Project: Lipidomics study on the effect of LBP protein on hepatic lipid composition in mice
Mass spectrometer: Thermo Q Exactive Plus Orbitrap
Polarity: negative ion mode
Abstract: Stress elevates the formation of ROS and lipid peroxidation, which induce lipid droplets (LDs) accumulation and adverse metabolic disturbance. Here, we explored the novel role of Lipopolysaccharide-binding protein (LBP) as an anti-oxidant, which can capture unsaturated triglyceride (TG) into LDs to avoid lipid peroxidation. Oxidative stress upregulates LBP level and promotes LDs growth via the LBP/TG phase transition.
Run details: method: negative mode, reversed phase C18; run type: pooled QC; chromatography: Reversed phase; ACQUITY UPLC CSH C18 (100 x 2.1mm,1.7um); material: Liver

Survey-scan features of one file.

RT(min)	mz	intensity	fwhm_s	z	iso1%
14.52	435.8937	1.1e5	21	-	-
14.54	367.9063	2.1e5	31	1	15
14.54	361.1633	1.0e5	18	1	21
14.57	722.6670	1.3e5	7	1	50
14.59	294.9505	7.9e4	20	-	-
14.61	822.6296	6.4e5	6	1	61
14.61	776.6390	5.8e5	6	1	46
14.61	747.6622	1.1e5	6	1	54
14.61	662.6452	9.6e4	6	-	-
14.64	810.6288	5.0e5	7	1	54
14.64	764.6389	4.5e5	6	1	55
14.64	726.6447	3.8e5	7	1	28
14.64	1419.9339	1.9e5	18	1	88
14.64	735.6629	1.2e5	6	-	-
14.66	1446.9527	1.0e6	24	-	-
14.66	713.6415	8.8e5	7	1	45
14.66	666.6414	3.6e5	6	1	55
14.66	1467.9295	2.2e5	18	1	99
14.66	720.6516	1.3e5	7	1	59
14.66	650.6456	1.1e5	6	-	-
14.66	1535.9210	8.0e4	20	1	90
14.68	1469.9461	3.2e5	14	1	84
14.71	740.6781	2.4e5	7	1	59
14.71	730.6495	1.0e5	7	-	-
14.75	1445.9486	1.1e6	26	-	-
14.75	1517.9470	5.0e5	10	1	91
14.75	1032.8017	2.3e5	7	1	77
14.75	892.7408	2.0e5	6	1	74
14.75	1585.9341	1.6e5	10	1	80
14.75	810.7196	9.2e4	6	-	-
14.78	822.6292	1.1e6	6	1	63
14.78	776.6392	5.8e5	6	1	52
14.78	662.6455	1.6e5	6	1	48
14.78	747.6622	1.5e5	7	1	65
14.78	747.4786	1.3e5	8	2	100
14.78	744.5723	1.0e5	6	1	65
14.78	742.5720	9.5e4	10	-	-
14.78	918.7175	8.7e4	9	-	-
14.78	738.6624	8.0e4	9	1	53
14.80	223.0280	1.1e5	6	-	-
14.85	985.7968	9.8e4	7	1	60
14.90	804.5752	3.7e5	20	1	39
14.90	803.5644	3.5e5	13	-	-
14.90	1521.9780	2.0e5	11	1	76
14.90	827.5641	1.8e5	38	1	70
14.90	831.5963	1.5e5	10	1	52
14.90	878.5923	1.4e5	16	-	-
14.90	682.5923	1.2e5	20	1	68
14.90	857.6747	1.1e5	38	-	-
14.90	742.5395	1.0e5	34	1	46
14.90	582.5110	1.0e5	6	-	-
14.90	852.5724	9.6e4	38	1	41
14.90	870.5483	8.7e4	32	-	-
14.90	1369.9181	8.0e4	14	1	82
14.92	1417.9163	1.4e5	10	1	87
14.94	1395.9336	8.7e5	11	1	89
14.94	1493.9462	3.0e5	7	1	85
14.94	299.9189	1.9e5	73	1	15
14.97	232.9308	2.5e5	9	1	14
14.97	1511.9188	1.9e5	6	1	84
14.99	1443.9318	1.0e6	7	1	85
14.99	710.4710	2.8e5	10	2	78
14.99	355.4873	1.1e5	9	2	38
14.99	1013.7794	1.1e5	6	1	61
14.99	1039.7953	1.0e5	7	1	78
14.99	355.7380	9.4e4	9	-	-
15.06	680.6566	6.6e5	6	1	57
15.06	361.9907	6.1e5	13	2	43
15.06	362.2416	5.6e5	13	-	-
15.06	710.6669	3.9e5	6	1	51
15.06	1447.7486	3.0e5	11	1	86
15.06	362.0053	2.2e5	11	2	42
15.06	362.2560	2.0e5	13	2	25
15.06	1186.3440	1.6e5	11	2	80
15.06	1447.6893	1.1e5	13	-	-
15.06	1448.2378	1.1e5	10	2	242
15.06	1485.9184	9.6e4	20	1	103
15.06	362.7433	9.0e4	13	-	-
15.06	1532.9176	7.9e4	11	-	-
15.08	1448.1780	3.1e5	13	1	88
15.08	301.2187	1.4e5	18	-	-
15.08	818.7252	9.3e4	6	-	-
15.11	824.7351	2.0e5	6	1	53
15.11	1210.8493	1.1e5	6	2	172
15.11	1212.3495	9.3e4	7	-	-
15.13	223.0279	2.2e5	4	-	-
15.13	239.0597	9.8e4	8	-	-
15.15	722.6673	1.4e6	6	1	53
15.15	301.2265	1.5e5	10	-	-
15.18	844.7400	5.1e5	6	1	60
15.18	784.7043	8.5e4	6	-	-
15.20	1497.9775	1.3e6	14	1	83
15.20	736.4871	4.0e5	6	2	76
15.20	748.4873	1.1e5	7	-	-
15.20	1409.9466	9.4e4	14	1	94
15.23	1537.9357	1.8e5	23	1	90
15.25	1435.9666	4.3e5	13	1	100
15.27	1523.9931	2.0e5	13	1	90
15.32	1499.9909	5.9e5	34	1	72
15.32	838.7510	1.5e5	7	1	57
15.32	1173.8364	1.3e5	10	2	119
15.34	1198.8477	2.1e5	8	2	141
15.34	1212.3550	1.6e5	5	2	74
15.37	1397.9490	5.4e5	12	1	85
15.37	736.9888	2.7e5	7	-	-
15.39	711.4793	3.1e5	7	-	-
15.39	724.6830	1.7e5	5	-	-
15.39	748.6831	1.0e5	4	-	-
15.41	1427.9797	1.8e5	8	-	-
15.41	223.0279	1.5e5	7	-	-
15.41	1768.4371	1.2e5	6	-	-
15.43	1539.9482	8.6e4	21	1	105
15.46	1472.9650	1.3e6	21	-	-
15.46	362.4945	3.2e5	14	2	42
15.46	362.7455	2.7e5	14	-	-
15.46	1449.7642	1.8e5	14	1	80
15.46	1161.8374	1.3e5	10	2	149
15.46	362.7600	1.1e5	14	-	-
15.48	1013.8291	1.9e5	6	1	57
15.48	1450.1936	1.8e5	14	1	87
15.48	362.5091	1.2e5	14	2	39
15.48	846.7561	9.3e4	7	1	64
15.51	1174.8461	3.6e5	11	2	152
15.53	737.4945	7.2e5	17	2	91
15.53	1201.3631	5.9e5	10	2	77
15.53	1186.8459	2.7e5	9	2	188
15.53	711.9806	2.3e5	11	-	-
15.53	1651.7247	1.4e5	4	1	86
15.58	847.6825	1.2e5	6	1	78
15.60	1199.8536	6.5e5	6	2	150
15.60	1212.8610	4.8e5	6	2	136
15.60	1212.3549	1.8e5	6	-	-
15.60	862.6825	1.7e5	4	1	48
15.60	1198.8493	1.2e5	7	2	146
15.60	873.6988	1.2e5	6	1	73
15.60	1225.8690	1.1e5	10	2	161
15.60	1411.9673	8.7e4	13	1	93
15.62	820.7408	7.0e5	6	1	56
15.62	1437.9792	2.6e5	11	1	85
15.62	301.2264	1.1e5	9	-	-
15.62	404.9222	9.3e4	79	-	-
15.62	919.7426	8.7e4	8	1	44
15.65	846.7560	5.3e5	6	1	48
15.65	1502.0074	2.9e5	15	1	78
15.65	223.0279	1.3e5	4	-	-
15.67	1463.9971	2.7e5	10	1	94
15.69	265.1478	7.4e5	18	1	12
15.69	208.0645	3.7e5	18	1	9
15.69	367.9064	8.4e4	10	-	-
15.72	1175.8532	4.7e5	8	2	116
15.72	763.6099	9.2e4	10	1	46
15.74	872.7714	1.3e5	7	-	-
15.74	750.5013	7.9e4	7	-	-
15.79	1399.9642	3.1e5	12	1	80
15.79	1215.8823	1.2e5	10	-	-
15.81	1189.3638	4.9e5	10	2	87
15.81	1201.8683	3.7e5	7	2	119
15.81	1215.3800	1.9e5	7	1	37
15.83	1479.0143	1.4e6	10	1	48
15.83	899.7140	2.6e5	5	1	68
15.83	925.7310	1.9e5	7	1	62
15.86	1150.8476	1.3e5	8	2	104
15.86	1504.0236	1.2e5	20	1	69
15.86	223.0280	7.9e4	5	-	-
15.88	738.5025	6.9e5	14	2	84
15.88	1163.8533	3.9e5	7	2	102
15.88	712.4865	3.4e5	18	2	87
15.88	822.7561	9.9e4	7	-	-
15.88	923.7354	8.7e4	5	1	70
15.90	362.8753	4.8e5	60	1	27
15.92	1177.3636	5.0e5	21	2	81
15.92	1000.8368	1.0e5	6	1	59
15.95	1190.3715	4.5e5	11	2	73
15.95	947.7353	1.2e5	6	1	90
15.95	973.7517	1.0e5	7	1	72
16.00	849.6985	2.1e5	6	1	77
16.00	875.7142	9.9e4	9	1	57
16.02	1466.0124	1.0e5	13	1	76
16.04	390.8703	5.4e5	46	1	28
16.04	229.9369	2.9e5	57	-	-
16.04	223.0280	9.5e4	6	-	-
16.04	248.9217	9.4e4	16	-	-
16.04	245.9835	8.1e4	56	-	-
16.07	1427.9955	1.3e6	10	1	82
16.07	232.9309	6.3e5	56	1	21
16.07	1401.9798	5.3e5	10	1	80
16.07	233.9296	1.6e5	61	-	-
16.07	763.6095	8.4e4	7	1	54
16.09	848.7718	2.6e5	5	-	-
16.09	874.7875	1.0e5	5	1	73
16.09	221.9024	8.9e4	42	-	-
16.11	1178.3704	2.7e5	21	2	97
16.11	1191.8820	1.4e5	13	2	87
16.11	949.7519	1.1e5	7	1	72
16.14	713.4945	4.3e5	18	2	71
16.14	1456.0164	2.5e5	13	1	36
16.14	1165.8681	2.5e5	14	2	124
16.14	1153.3640	1.7e5	13	-	-
16.14	700.4867	1.5e5	18	2	74
16.16	952.8347	2.2e5	6	1	64
